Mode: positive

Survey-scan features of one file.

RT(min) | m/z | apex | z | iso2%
16.15 | 568.580 | 3.9e1 | 1 | -
16.15 | 113.018 | 2.3e1 | - | -
16.15 | 631.592 | 1.2e1 | - | -
16.16 | 550.528 | 3.3e1 | - | -
16.16 | 494.817 | 1.4e1 | - | -
16.16 | 506.472 | 1.3e1 | - | -
16.16 | 680.703 | 1.2e1 | - | -
16.16 | 698.658 | 9.1e0 | - | -
16.17 | 552.545 | 3.8e1 | 1 | -
16.17 | 548.527 | 2.0e1 | - | -
16.17 | 171.149 | 1.5e1 | - | -
16.17 | 509.482 | 1.2e1 | - | -
16.17 | 138.980 | 1.1e1 | - | -
16.17 | 282.216 | 1.1e1 | - | -
16.17 | 355.280 | 1.1e1 | - | -
16.18 | 564.558 | 3.7e1 | - | -
16.18 | 319.301 | 2.9e1 | - | -
16.18 | 588.546 | 2.5e1 | - | -
16.18 | 540.550 | 2.3e1 | - | -
16.18 | 646.613 | 1.8e1 | - | -
16.19 | 562.543 | 3.8e1 | - | -
16.19 | 140.994 | 3.5e1 | - | -
16.19 | 638.659 | 3.2e1 | - | -
16.19 | 632.616 | 2.8e1 | - | -
16.19 | 602.562 | 2.2e1 | - | -
16.19 | 577.547 | 2.1e1 | - | -
16.19 | 142.989 | 1.9e1 | - | -
16.19 | 611.637 | 1.4e1 | - | -
16.19 | 686.649 | 1.2e1 | - | -
16.19 | 528.551 | 1.1e1 | - | -
16.19 | 149.929 | 6.1e0 | - | -
16.19 | 522.503 | 2.7e1 | - | -
16.19 | 102.085 | 1.9e1 | - | -
16.19 | 623.617 | 1.5e1 | - | -
16.19 | 689.683 | 9.1e0 | - | -
16.19 | 502.448 | 7.1e0 | - | -
16.20 | 554.561 | 3.5e1 | - | -
16.20 | 593.588 | 2.6e1 | - | -
16.20 | 591.560 | 1.8e1 | - | -
16.20 | 165.997 | 1.4e1 | - | -
16.20 | 407.341 | 1.1e1 | - | -
16.21 | 113.013 | 2.2e1 | - | -
16.21 | 113.967 | 1.5e1 | - | -
16.21 | 140.964 | 1.4e1 | - | -
16.21 | 649.644 | 1.1e1 | - | -
16.21 | 183.971 | 9.1e0 | - | -
16.22 | 606.597 | 3.9e1 | - | -
16.22 | 620.612 | 3.9e1 | - | -
16.22 | 112.088 | 1.6e1 | - | -
16.22 | 339.346 | 1.6e1 | - | -
16.23 | 604.572 | 3.5e1 | - | -
16.23 | 550.538 | 3.4e1 | - | -
16.24 | 551.532 | 1.7e1 | - | -
16.24 | 619.603 | 1.5e1 | - | -
16.24 | 559.498 | 1.0e1 | - | -
16.24 | 636.669 | 2.1e1 | - | -
16.24 | 215.128 | 1.7e1 | - | -
16.24 | 229.145 | 9.1e0 | - | -
16.25 | 149.025 | 1.4e1 | - | -
16.25 | 532.486 | 1.2e1 | - | -
16.26 | 604.587 | 3.2e1 | - | -
16.26 | 562.535 | 2.8e1 | - | -
16.26 | 567.577 | 2.4e1 | - | -
16.26 | 560.521 | 2.2e1 | - | -
16.26 | 145.958 | 1.8e1 | - | -
16.26 | 643.573 | 1.4e1 | - | -
16.26 | 445.128 | 1.1e1 | - | -
16.26 | 105.953 | 1.0e1 | - | -
16.26 | 236.158 | 7.1e0 | - | -
16.27 | 590.559 | 3.1e1 | - | -
16.27 | 601.568 | 1.4e1 | - | -
16.27 | 100.009 | 1.2e1 | - | -
16.28 | 538.531 | 3.8e1 | 1 | -
16.28 | 273.165 | 2.5e1 | - | -
16.28 | 336.322 | 2.2e1 | - | -
16.28 | 602.563 | 2.0e1 | - | -
16.28 | 589.550 | 1.2e1 | - | -
16.28 | 689.670 | 8.3e0 | - | -
16.29 | 582.599 | 3.2e1 | - | -
16.29 | 576.546 | 3.1e1 | - | -
16.29 | 649.629 | 1.6e1 | - | -
16.29 | 229.151 | 1.3e1 | - | -
16.29 | 158.968 | 1.2e1 | - | -
16.29 | 170.988 | 1.1e1 | - | -
16.29 | 677.682 | 7.1e0 | - | -
16.30 | 540.551 | 2.4e1 | - | -
16.30 | 664.669 | 1.7e1 | - | -
16.30 | 124.087 | 1.1e1 | - | -
16.30 | 552.553 | 3.0e1 | - | -
16.30 | 443.339 | 2.0e1 | - | -
16.30 | 504.436 | 1.2e1 | - | -
16.31 | 142.991 | 1.4e1 | - | -
16.32 | 520.482 | 2.0e1 | - | -
16.32 | 535.498 | 1.5e1 | - | -
16.32 | 927.255 | 1.3e1 | - | -
16.32 | 185.111 | 8.1e0 | - | -
16.33 | 607.604 | 2.7e1 | - | -
16.33 | 648.635 | 2.6e1 | - | -
16.33 | 512.517 | 2.0e1 | - | -
16.33 | 105.959 | 1.2e1 | - | -
16.34 | 453.786 | 2.9e1 | - | -
16.34 | 582.588 | 2.9e1 | - | -
16.34 | 243.887 | 2.4e1 | - | -
16.34 | 690.695 | 2.1e1 | - | -
16.34 | 716.713 | 9.1e0 | - | -
16.34 | 723.751 | 4.1e0 | - | -
16.35 | 223.991 | 2.8e1 | - | -
16.35 | 115.968 | 1.0e1 | - | -
16.35 | 143.961 | 3.7e1 | - | -
16.35 | 652.667 | 1.8e1 | - | -
16.35 | 113.964 | 1.6e1 | - | -
16.35 | 339.345 | 1.5e1 | - | -
16.36 | 564.548 | 3.5e1 | - | -
16.36 | 534.498 | 2.0e1 | - | -
16.36 | 593.566 | 1.8e1 | - | -
16.36 | 136.027 | 1.5e1 | - | -
16.36 | 541.551 | 1.2e1 | - | -
16.37 | 524.516 | 3.2e1 | - | -
16.37 | 102.128 | 3.2e1 | - | -
16.37 | 590.572 | 2.9e1 | - | -
16.37 | 608.605 | 2.8e1 | - | -
16.37 | 644.610 | 2.2e1 | - | -
16.38 | 606.604 | 3.6e1 | - | -
16.38 | 406.333 | 2.9e1 | - | -
16.38 | 616.584 | 2.2e1 | - | -
16.38 | 636.655 | 2.1e1 | - | -
16.38 | 553.549 | 1.5e1 | - | -
16.39 | 578.561 | 3.5e1 | - | -
16.39 | 243.890 | 1.9e1 | - | -
16.39 | 549.510 | 1.3e1 | - | -
16.40 | 596.622 | 2.7e1 | - | -
16.40 | 563.524 | 1.6e1 | - | -
16.40 | 129.991 | 8.1e0 | - | -
16.41 | 182.194 | 2.8e1 | - | -
16.41 | 676.656 | 2.0e1 | - | -
16.41 | 535.491 | 1.4e1 | - | -
16.41 | 654.618 | 1.3e1 | - | -
16.41 | 661.630 | 1.2e1 | - | -
16.41 | 532.496 | 1.1e1 | - | -
16.41 | 565.559 | 2.3e1 | - | -
16.41 | 522.492 | 1.6e1 | - | -
16.41 | 113.014 | 1.0e1 | - | -
16.41 | 115.964 | 7.2e0 | - | -
16.42 | 566.563 | 3.6e1 | - | -
16.42 | 632.607 | 2.9e1 | - | -
16.42 | 636.637 | 2.9e1 | - | -
16.42 | 582.600 | 2.5e1 | - | -
16.42 | 715.199 | 1.3e1 | - | -
16.42 | 102.093 | 1.0e1 | - | -
16.43 | 250.181 | 1.6e1 | - | -
16.43 | 300.901 | 5.1e0 | - | -
16.43 | 583.488 | 5.1e0 | - | -
16.44 | 536.518 | 2.4e1 | - | -
16.44 | 607.611 | 1.9e1 | - | -
16.44 | 678.663 | 1.4e1 | - | -
16.44 | 663.662 | 1.1e1 | - | -
16.45 | 620.613 | 3.1e1 | - | -
16.45 | 241.883 | 1.4e1 | - | -
16.45 | 706.722 | 9.1e0 | - | -
16.46 | 606.596 | 3.6e1 | - | -
16.46 | 453.784 | 2.2e1 | - | -
16.46 | 649.659 | 1.0e1 | - | -
16.46 | 542.551 | 1.0e1 | - | -
16.46 | 604.578 | 2.6e1 | - | -
16.46 | 648.647 | 2.5e1 | - | -
16.46 | 662.660 | 1.4e1 | - | -
16.46 | 498.498 | 1.3e1 | - | -
16.46 | 113.964 | 1.3e1 | - | -
16.46 | 584.477 | 1.3e1 | - | -
16.46 | 626.559 | 9.2e0 | - | -
16.46 | 228.190 | 8.1e0 | - | -
16.47 | 143.960 | 3.5e1 | - | -
16.47 | 580.581 | 3.4e1 | - | -
16.47 | 550.535 | 2.6e1 | - | -
16.47 | 622.630 | 2.4e1 | - | -
16.47 | 526.542 | 2.3e1 | - | -
16.47 | 610.620 | 1.9e1 | - | -
16.47 | 539.541 | 1.5e1 | - | -
16.47 | 631.617 | 8.2e0 | - | -
16.47 | 513.529 | 6.6e0 | - | -
16.48 | 496.492 | 1.8e1 | - | -
16.48 | 603.568 | 1.8e1 | - | -
16.48 | 669.617 | 8.1e0 | - | -
16.48 | 600.573 | 6.4e0 | - | -
16.49 | 339.342 | 1.3e1 | - | -
16.49 | 173.080 | 1.1e1 | - | -
16.50 | 562.527 | 2.7e1 | - | -
16.50 | 692.691 | 1.2e1 | - | -
16.50 | 675.632 | 7.1e0 | - | -
16.51 | 538.531 | 2.6e1 | - | -
16.51 | 519.451 | 1.1e1 | - | -
16.52 | 625.202 | 2.3e1 | - | -
16.52 | 406.329 | 2.3e1 | - | -
16.52 | 229.137 | 1.3e1 | - | -
16.52 | 149.026 | 1.1e1 | - | -
16.52 | 273.173 | 3.7e1 | - | -
16.52 | 613.177 | 2.7e1 | - | -
16.52 | 568.583 | 2.5e1 | - | -
16.52 | 186.981 | 1.6e1 | - | -
16.52 | 324.328 | 1.6e1 | - | -
